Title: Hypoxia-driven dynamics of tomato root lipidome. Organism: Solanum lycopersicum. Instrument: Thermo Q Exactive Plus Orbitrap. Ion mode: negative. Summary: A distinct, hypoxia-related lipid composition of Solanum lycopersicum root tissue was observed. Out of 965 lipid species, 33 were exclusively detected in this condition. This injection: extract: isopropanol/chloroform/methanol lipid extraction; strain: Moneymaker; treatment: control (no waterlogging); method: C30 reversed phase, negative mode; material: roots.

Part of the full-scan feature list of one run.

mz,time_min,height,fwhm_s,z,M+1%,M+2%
165.0400,27.11,3.7e5,6,-,-,-
223.0281,27.11,2.1e5,6,-,-,-
285.0654,27.11,1.0e5,11,-,-,-
359.0843,27.11,8.7e4,5,-,-,-
915.7302,27.19,7.9e5,6,1,63,-
116.9196,27.25,7.9e5,49,-,-,-
929.7460,27.25,2.2e5,6,-,-,-
239.0596,27.27,4.7e5,6,-,-,-
313.0787,27.27,3.5e5,6,-,-,-
165.0399,27.27,2.2e5,6,-,-,-
223.0280,27.27,1.8e5,6,-,-,-
180.8832,27.27,1.5e5,13,-,-,-
294.9504,27.33,1.8e5,83,-,-,-
195.8546,27.33,8.1e4,123,-,-,-
212.8454,27.35,9.0e4,13,-,-,-
929.7458,27.38,3.7e5,6,1,56,20
293.0493,27.44,1.9e5,120,-,-,-
112.9804,27.44,1.8e5,27,-,-,-
146.9224,27.46,1.9e5,21,-,-,-
955.7612,27.49,6.7e5,8,1,67,24
895.7614,27.52,3.5e5,5,-,-,-
297.0472,27.52,7.9e4,8,-,-,-
239.0595,27.54,7.7e5,6,-,-,-
313.0787,27.54,5.8e5,6,-,-,-
165.0399,27.54,4.0e5,6,-,-,-
223.0280,27.54,2.7e5,6,-,-,-
285.0654,27.54,1.2e5,6,-,-,-
314.0779,27.54,1.0e5,5,-,-,-
943.7611,27.60,8.2e5,6,1,66,22
112.9459,27.68,1.6e5,18,-,-,-
112.9808,27.79,1.6e5,8,-,-,-
160.8878,27.79,1.4e5,16,-,-,-
943.7612,27.84,6.7e5,8,1,60,24
146.9225,27.84,1.6e5,36,-,-,-
246.8524,27.87,4.8e5,121,-,-,-
250.8471,27.87,3.5e5,113,-,-,-
957.7769,27.89,5.7e5,6,1,64,18
252.8450,27.89,1.4e5,110,-,-,-
176.8254,27.89,1.3e5,120,-,-,-
171.8335,27.89,9.7e4,83,-,-,-
271.0161,27.92,4.7e5,26,-,-,-
146.9648,27.92,1.5e5,29,-,-,-
243.8535,27.95,1.8e5,120,-,-,-
313.0788,28.03,7.5e5,8,-,-,-
165.0399,28.03,5.9e5,8,-,-,-
223.0280,28.03,3.9e5,8,-,-,-
198.8803,28.03,3.8e5,26,-,-,-
162.8874,28.03,3.1e5,31,-,-,-
161.8886,28.03,2.9e5,66,-,-,-
359.0842,28.03,1.8e5,8,-,-,-
136.8710,28.03,1.6e5,8,-,-,-
240.0586,28.03,1.5e5,11,-,-,-
341.2400,28.03,1.5e5,8,-,-,-
178.8642,28.03,1.5e5,8,-,-,-
314.0780,28.03,1.4e5,8,-,-,-
285.0655,28.03,1.4e5,8,-,-,-
134.8740,28.03,1.3e5,10,-,-,-
297.0473,28.03,1.1e5,6,-,-,-
315.0753,28.03,1.0e5,6,-,-,-
180.8617,28.03,1.0e5,8,-,-,-
433.1028,28.03,9.5e4,13,-,-,-
241.0565,28.03,9.1e4,18,-,-,-
355.2283,28.03,8.3e4,8,-,-,-
190.8796,28.06,5.2e5,53,-,-,-
117.9350,28.06,4.5e5,70,-,-,-
117.9273,28.06,4.2e5,74,1,9,-
195.8789,28.06,3.8e5,24,-,-,-
158.8895,28.06,2.3e5,16,-,-,-
527.4667,28.06,1.9e5,6,1,37,-
166.8902,28.06,1.8e5,24,-,-,-
555.4983,28.06,1.5e5,6,-,-,-
583.5298,28.06,1.3e5,6,-,-,-
499.4358,28.06,9.7e4,11,-,-,-
427.2854,28.06,8.4e4,6,-,-,-
112.9448,28.08,1.6e5,58,-,-,-
983.7928,28.14,2.1e5,16,1,69,31
320.0600,28.14,1.8e5,165,-,-,-
957.7772,28.16,1.2e5,8,-,-,-
241.8564,28.19,2.6e5,120,-,-,-
319.8729,28.19,1.8e5,100,-,-,-
112.9977,28.19,9.2e4,70,-,-,-
248.8494,28.22,6.1e5,120,1,8,-
280.8984,28.22,3.8e5,83,-,-,-
112.9806,28.22,1.9e5,32,-,-,-
286.0271,28.22,1.3e5,23,-,-,-
173.8305,28.22,8.9e4,73,-,-,-
212.8454,28.24,1.2e5,70,-,-,-
937.8079,28.27,2.2e5,6,1,54,-
271.0161,28.33,6.9e5,23,1,7,-
359.1900,28.33,1.2e5,24,-,-,-
113.0231,28.35,2.5e5,15,-,-,-
407.1689,28.35,1.8e5,23,-,-,-
249.0877,28.35,8.4e4,44,-,-,-
997.8081,28.38,1.7e5,6,-,-,-
146.9224,28.41,1.1e5,16,-,-,-
116.9195,28.46,4.8e5,62,-,-,-
499.4356,28.46,1.2e5,8,-,-,-
313.0788,28.49,6.4e5,6,-,-,-
194.8776,28.49,6.4e5,13,-,-,-
193.8787,28.49,5.8e5,13,-,-,-
293.1761,28.49,5.0e5,18,1,17,-
165.0399,28.49,4.3e5,6,-,-,-
164.8882,28.49,4.2e5,40,-,-,-
192.8780,28.49,3.5e5,13,-,-,-
223.0280,28.49,3.2e5,6,-,-,-
527.4667,28.49,2.0e5,8,-,-,-
163.8889,28.49,1.8e5,13,-,-,-
136.8710,28.49,1.8e5,6,-,-,-
359.0842,28.49,1.5e5,6,-,-,-
178.8642,28.49,1.4e5,10,-,-,-
314.0780,28.49,1.4e5,8,-,-,-
555.4983,28.49,1.3e5,8,-,-,-
240.0585,28.49,1.3e5,6,-,-,-
134.8740,28.49,1.3e5,6,-,-,-
285.0654,28.49,1.2e5,6,-,-,-
297.0473,28.49,1.1e5,6,-,-,-
611.5608,28.49,1.0e5,11,-,-,-
241.0565,28.49,8.0e4,10,-,-,-
248.9711,28.57,1.0e5,99,-,-,-
500.2018,28.60,1.1e5,23,-,-,-
146.9223,28.60,1.0e5,16,-,-,-
129.9746,28.60,9.8e4,149,-,-,-
190.8587,28.60,8.6e4,36,-,-,-
165.8364,28.62,2.5e5,44,-,-,-
167.8333,28.62,8.3e4,10,-,-,-
965.8393,28.68,2.0e5,6,1,61,-
248.9737,28.68,1.3e5,97,-,-,-
407.1689,28.70,1.8e5,62,-,-,-
250.9646,28.70,1.6e5,130,-,-,-
271.0161,28.76,8.1e5,19,-,-,-
178.0437,28.76,1.4e5,128,-,-,-
286.0271,28.76,1.4e5,68,-,-,-
248.9468,28.76,1.2e5,104,-,-,-
907.7694,28.76,1.1e5,8,-,-,-
112.9803,28.81,2.3e5,78,-,-,-
248.9496,28.81,9.1e4,55,-,-,-
314.0973,28.84,1.5e5,157,-,-,-
113.0241,28.84,1.3e5,11,-,-,-
146.9225,28.84,9.7e4,19,-,-,-
979.8551,28.89,8.8e5,6,1,63,24
172.8291,28.89,7.2e5,151,-,-,-
193.8787,28.89,5.9e5,10,-,-,-
239.0596,28.89,3.9e5,6,-,-,-
174.8283,28.89,3.3e5,129,-,-,-
313.0787,28.89,3.0e5,6,-,-,-
165.0399,28.89,2.2e5,6,-,-,-
112.9805,28.89,2.0e5,26,-,-,-
223.0280,28.89,1.6e5,6,-,-,-
583.5297,28.89,1.1e5,8,-,-,-
555.4979,28.89,1.1e5,15,1,35,-
499.4356,28.89,1.1e5,8,-,-,-
528.4699,28.89,9.4e4,10,-,-,-
154.9727,28.95,8.5e5,134,-,-,-
195.0244,28.95,8.4e5,131,-,-,-
212.8455,28.95,1.5e5,18,-,-,-
384.9356,28.97,3.9e5,71,-,-,-
234.9237,28.97,8.5e4,92,-,-,-
248.8349,28.97,8.0e4,47,-,-,-
495.4787,29.11,8.2e4,78,1,33,-
289.8665,29.16,2.3e5,470,-,-,-
935.8006,29.16,1.7e5,6,1,70,-
286.8655,29.19,2.3e5,105,-,-,-
144.0267,29.22,2.5e5,156,-,-,-
100.9322,29.27,5.3e5,71,-,-,-
288.8651,29.27,4.3e5,462,-,-,-
146.9649,29.27,2.2e5,104,-,-,-
211.8503,29.30,5.3e5,97,-,-,-
112.9451,29.30,1.6e5,29,-,-,-
182.9879,29.30,9.6e4,76,-,-,-
252.8772,29.30,9.6e4,89,-,-,-
179.8595,29.32,2.1e5,99,-,-,-
439.4160,29.32,9.4e4,75,-,-,-
132.9222,29.35,6.8e5,13,-,-,-
292.8680,29.35,2.6e5,498,-,-,-
179.8561,29.35,9.6e4,84,-,-,-
255.8762,29.35,9.2e4,89,-,-,-
258.8758,29.49,1.5e5,89,-,-,-
181.8565,29.49,7.9e4,66,-,-,-
295.1818,29.51,8.0e4,86,-,-,-
287.8663,29.54,3.9e5,105,-,-,-
284.8672,29.54,3.6e5,566,-,-,-
467.4471,29.54,1.1e5,102,1,39,-
208.8483,29.57,8.3e5,97,-,-,-
213.8466,29.57,2.2e5,86,-,-,-
211.8458,29.57,1.9e5,66,-,-,-
112.9460,29.57,1.3e5,23,-,-,-
509.4941,29.57,9.4e4,73,-,-,-
177.8592,29.59,3.8e5,87,-,-,-
182.8559,29.59,1.9e5,92,-,-,-
453.4317,29.68,1.1e5,75,-,-,-
180.8587,29.70,5.4e5,100,-,-,-
174.8601,29.70,3.5e5,104,-,-,-
178.8583,29.70,3.5e5,87,-,-,-
182.8608,29.70,2.3e5,89,-,-,-
214.8511,29.73,7.0e5,89,-,-,-
290.8658,29.73,6.0e5,566,-,-,-
214.8460,29.73,5.5e5,104,-,-,-
176.8583,29.73,2.5e5,104,-,-,-
216.8481,29.73,2.3e5,102,-,-,-
184.8580,29.73,8.9e4,87,-,-,-
